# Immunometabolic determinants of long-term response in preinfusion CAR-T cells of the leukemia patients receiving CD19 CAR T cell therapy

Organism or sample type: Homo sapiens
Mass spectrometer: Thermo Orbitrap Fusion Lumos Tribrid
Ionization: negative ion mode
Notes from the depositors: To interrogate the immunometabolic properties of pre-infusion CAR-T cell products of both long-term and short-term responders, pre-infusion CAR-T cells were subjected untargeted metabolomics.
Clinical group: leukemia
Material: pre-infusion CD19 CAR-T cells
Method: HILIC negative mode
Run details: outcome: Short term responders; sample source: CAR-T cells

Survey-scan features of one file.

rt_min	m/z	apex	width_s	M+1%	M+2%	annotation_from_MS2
8.24	133.0142	3.3e5	4	-	-	C4H5O5-
8.27	85.0043	5.9e5	3	3	-
8.28	119.0170	5.8e5	3	-	-
8.28	104.0353	4.7e5	6	-	-
8.28	234.9214	4.2e5	64	-	-
8.28	202.0894	4.1e5	9	-	-
8.28	334.9383	3.8e5	36	-	-
8.29	256.9609	1.1e6	67	-	-
8.30	292.9457	4.2e5	44	-	-
8.30	133.0142	4.2e5	2	-	-	C4H5O5-
8.33	85.0043	5.5e5	8	-	-
8.34	75.0087	8.2e5	28	-	-
8.35	179.0560	7.0e6	5	6	1
8.35	239.0771	4.5e6	5	9	-	C8H15O8-
8.35	215.0325	1.8e6	6	6	32
8.35	119.0170	6.0e5	9	-	-
8.35	314.9278	5.6e5	66	-	-
8.35	254.9609	4.6e5	33	-	-
8.35	161.0455	4.1e5	6	6	4
8.35	232.9788	3.9e5	48	-	-
8.36	87.0088	3.3e5	35	-	-
8.36	131.0462	6.6e5	5	-	-
8.40	172.9578	4.4e6	64	-	-
8.40	214.0484	2.1e6	7	5	1	C5H13NO6P-
8.40	154.9474	9.9e5	64	-	-
8.40	173.9574	4.1e5	57	-	-
8.44	292.8913	1.5e6	62	-	-
8.44	310.9019	8.4e5	60	-	-
8.44	232.9245	3.8e6	63	-	-
8.44	370.8686	4.5e5	35	-	-
8.45	195.0511	6.4e5	14	7	-	C6H11O7-
8.45	85.0043	5.7e5	3	-	-
8.45	233.9241	5.5e5	63	-	-
8.47	208.9342	1.2e6	62	-	-
8.49	210.9313	4.8e5	48	-	-
8.51	96.9696	9.4e5	6	-	-
8.51	115.0037	3.6e5	6	-	-	C4H3O4-
8.52	117.0193	2.1e6	26	-	-	C4H5O4-
8.52	133.0143	1.2e6	24	-	-	C4H5O5-
8.52	346.0555	1.0e7	5	10	2
8.52	428.0587	6.2e5	6	11	-
8.54	155.0018	1.1e6	47	-	-
8.54	202.0899	5.0e5	6	-	-
8.58	101.0244	7.7e5	6	5	-	C4H5O3-
8.60	119.0170	5.9e5	3	-	-
8.60	94.9806	3.8e5	25	-	-
8.61	134.0472	1.1e6	118	-	-	Adenine, C5H5N5 [M-H]-
8.62	323.0283	6.6e6	5	9	2
8.62	345.0104	3.9e5	6	10	-
8.66	89.0244	7.2e5	45	-	-	C3H5O3-
8.68	85.0044	5.0e5	15	-	-
8.70	369.0217	5.9e5	3	11	-
8.71	146.0459	7.1e6	2	6	1	C5H8NO4-
8.71	347.0397	4.7e6	3	9	2	Inosine-5'-monophosphate, C10H13N4O8P [M-H]-
8.71	128.0354	8.4e5	3	5	-	C5H6NO3-
8.71	252.9242	4.3e5	3	-	-
8.72	174.9470	2.4e6	3	-	-
8.72	234.9136	5.2e5	2	-	-
8.72	336.8871	4.8e5	3	-	-
8.73	89.0245	5.9e5	4	-	-
8.73	445.0168	5.0e5	3	11	-
8.73	202.0900	4.1e5	9	-	-
8.74	75.0088	5.9e5	5	-	-
8.75	334.8798	2.5e6	14	5	-
8.75	138.9708	3.9e5	4	-	-
8.76	194.9467	3.1e7	9	0	2
8.76	78.9591	2.4e7	2	0	-
8.76	176.9361	1.9e7	9	0	1
8.76	292.9235	6.7e6	8	1	2
8.76	414.8463	4.7e6	8	4	3
8.76	314.9055	1.9e6	16	-	-
8.76	512.8233	1.6e6	8	5	4
8.76	278.9497	9.1e5	12	5	4
8.76	158.9256	7.8e5	8	-	-
8.76	229.0119	7.5e5	8	6	-	C5H10O8P-
8.76	316.8692	4.6e5	8	8	-
8.76	98.9739	4.5e5	5	-	-
8.76	436.8283	3.8e5	12	-	-
8.76	201.9984	3.8e5	26	-	-
8.76	610.8007	3.4e5	8	-	-
8.78	78.9591	2.8e7	8	0	-
8.78	306.0767	5.6e5	6	14	7
8.78	196.8951	3.4e5	11	-	-
8.79	96.9697	4.3e7	5	-	-
8.79	390.9007	4.8e5	7	-	-
8.81	412.8827	1.0e6	14	-	-
8.81	78.9611	3.3e5	9	-	-
8.83	216.9283	2.3e6	18	-	-
8.83	75.0088	7.9e5	4	2	-
8.83	133.0143	5.4e5	12	-	-	C4H5O5-
8.84	236.9027	1.1e6	18	-	-
8.86	96.9729	3.3e5	9	-	-
8.91	254.9132	2.9e6	18	-	-
8.91	198.9183	1.0e6	18	-	-
8.92	322.0446	1.3e6	5	8	2
8.92	132.0303	5.8e5	7	4	-	C4H7NO4 [M-H]-
8.93	111.0089	1.0e6	15	-	-	C5H3O3-
8.94	336.8873	5.3e5	12	-	-
8.95	314.8803	5.3e5	12	-	-
8.95	234.9137	4.0e5	13	-	-
8.96	96.9697	1.4e7	3	-	-
8.96	133.0143	4.6e5	5	-	-	C4H5O5-
8.99	362.0508	3.7e6	4	10	2
8.99	178.9728	5.1e5	17	-	-
9.00	259.0224	1.0e6	7	-	-
9.00	75.0087	6.9e5	2	-	-
9.01	119.0350	5.2e5	8	-	-
9.03	114.0276	3.6e5	8	-	-
9.04	191.0199	1.6e7	45	6	1	Citric acid, C6H8O7 [M-H]-
9.04	195.0450	1.1e7	48	6	2
9.04	111.0089	1.2e6	41	6	-	C5H3O3-
9.04	202.0901	1.0e6	4	-	-
9.04	112.9857	8.1e5	3	-	-
9.04	479.0267	6.2e5	6	18	5
9.04	202.0931	6.1e5	7	-	-
9.04	202.0581	5.2e5	8	-	-
9.04	202.0962	3.1e5	7	-	-
9.06	357.1039	7.1e7	5	13	3
9.06	455.0809	6.1e6	5	12	4	C12H24O16P-
9.06	117.0194	2.6e6	2	3	-
9.06	477.0630	1.6e6	5	13	4
9.06	715.2165	1.4e6	4	27	8	C24H43O24-
9.06	202.0643	1.4e6	6	-	-
9.06	75.0088	9.2e5	4	-	-
9.06	202.0612	6.9e5	5	-	-
9.06	379.0860	4.8e5	5	13	-
9.06	133.0143	4.1e5	7	-	-	C4H5O5-
9.06	737.1984	3.7e5	4	27	10
9.08	558.0649	1.0e6	4	18	5	C15H22N5O14P2-
9.08	513.0865	8.1e5	4	14	5
9.08	96.9602	3.1e5	4	-	-
9.09	154.9752	1.3e6	5	2	-
9.09	112.9857	7.9e5	2	-	-
9.10	173.1044	3.3e5	6	-	-
9.11	140.0119	6.4e5	17	-	-
9.13	333.0593	1.4e6	4	10	2	C9H18O11P-
9.13	85.0043	3.3e5	2	-	-
9.14	96.9697	6.5e6	2	0	-
9.14	606.0752	2.1e6	4	19	5
9.15	202.0900	4.2e5	4	-	-
9.16	78.9590	4.8e6	7	-	-
9.16	445.0534	5.2e5	4	16	-	Cdp-ethanolamine, C11H20N4O11P2 [M-H]-
9.17	85.0043	3.7e5	6	-	-
9.18	254.9132	7.3e5	11	-	-
9.19	96.9697	6.9e6	3	-	-
9.21	202.0897	3.7e5	4	-	-
9.23	96.9603	8.7e5	3	-	-
9.27	96.9603	6.3e6	2	-	-
9.27	78.9591	4.1e6	8	-	-
9.27	89.0245	6.7e5	50	-	-	C3H5O3-
9.27	155.0018	5.3e5	5	3	-
9.28	96.9695	6.8e6	12	-	-	H2O4P-
9.28	565.0480	8.8e5	4	18	4
9.30	96.9603	9.8e6	3	-	-
9.30	194.9278	6.2e5	3	-	-
9.30	98.9559	4.7e5	5	-	-
9.30	194.9373	4.6e5	5	-	-
9.35	155.0018	5.2e5	2	-	-
9.36	133.0143	3.1e5	7	-	-	C4H5O5-
9.38	78.9591	3.6e6	9	-	-
9.39	155.0018	5.4e5	9	-	-
9.45	96.9696	5.1e6	6	-	-
9.56	96.9696	4.5e6	12	-	-
9.57	78.9591	2.7e6	9	-	-
9.72	155.0018	5.4e5	77	-	-
9.74	203.0224	4.4e5	20	-	-
9.74	172.9579	4.4e5	61	-	-
9.74	238.9812	3.5e5	19	14	-
9.80	201.0262	3.9e6	19	13	-
9.88	78.9591	1.2e6	4	-	-
9.88	202.0899	3.6e5	8	-	-
9.92	111.0200	3.2e5	3	-	-
10.05	111.0201	3.3e5	10	-	-
10.06	117.0194	2.1e6	5	5	-
10.06	210.9098	3.1e5	111	-	-
10.18	96.9696	2.0e6	19	-	-
10.24	111.0200	3.3e5	2	-	-
10.32	117.0194	1.3e6	10	-	-
10.44	96.9696	1.5e6	7	-	-
10.52	111.0200	3.5e5	6	-	-
10.55	268.9421	3.6e5	93	-	-
10.60	85.0044	3.4e5	13	-	-
10.80	96.9696	1.4e6	9	-	-
10.90	89.0244	9.8e5	74	-	-	C3H5O3-
10.93	96.9697	1.2e6	5	-	-
10.95	232.9753	1.7e6	89	6	-
10.98	98.0248	4.3e5	42	5	-
10.99	111.0201	4.7e5	57	-	-
11.00	112.9993	3.9e5	22	-	-
11.00	124.0405	3.2e5	25	7	-	C6H6NO2-
11.02	85.0044	4.8e5	31	-	-
11.04	89.0245	1.1e6	9	-	-
11.05	117.0194	3.2e6	4	4	-
11.05	75.0088	1.6e6	8	2	-
11.05	73.0295	3.9e5	7	-	-
11.05	133.0144	3.7e5	4	4	-	C4H5O5-
11.05	88.0040	3.2e5	29	3	-
11.12	89.0244	8.9e5	7	-	-
11.13	75.0088	8.7e5	3	-	-
11.27	134.0473	2.2e6	156	6	-	Adenine, C5H5N5 [M-H]-
